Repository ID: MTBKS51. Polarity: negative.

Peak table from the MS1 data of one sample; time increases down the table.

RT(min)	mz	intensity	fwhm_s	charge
12.02	125.926	1.5e1	4	-
12.03	265.146	1.4e1	7	-
12.03	741.482	1.0e1	3	-
12.03	297.142	1.0e1	4	-
12.05	405.266	2.1e1	6	-
12.06	195.807	2.6e1	6	-
12.06	206.969	1.8e1	4	-
12.07	206.821	7.1e0	2	-
12.08	183.012	1.4e1	5	-
12.08	159.879	9.1e0	6	-
12.08	168.836	1.9e1	5	-
12.08	157.862	5.1e0	6	-
12.10	114.935	1.2e1	10	-
12.10	279.157	7.1e0	4	-
12.11	405.265	2.8e1	8	-
12.11	155.866	4.1e0	3	-
12.13	136.889	9.6e0	5	-
12.13	208.817	7.1e0	6	-
12.13	178.974	7.1e0	5	-
12.13	113.931	5.1e0	5	-
12.14	313.094	1.6e1	6	-
12.14	162.982	1.4e1	9	-
12.14	112.985	1.0e1	13	-
12.14	173.866	6.8e0	3	-
12.15	113.924	4.1e0	11	-
12.16	134.985	1.2e1	7	-
12.16	141.870	1.0e1	3	-
12.17	195.808	3.2e1	3	-
12.17	279.166	8.1e0	3	-
12.19	163.859	9.5e0	6	-
12.19	173.870	6.1e0	5	-
12.19	205.842	8.5e0	7	-
12.19	103.918	8.1e0	4	-
12.19	151.873	5.1e0	4	-
12.20	160.845	2.3e1	5	-
12.21	127.868	1.5e1	12	-
12.22	197.808	3.3e1	4	-
12.23	170.833	3.4e1	14	-
12.23	102.944	1.3e1	3	-
12.23	174.833	1.2e1	4	-
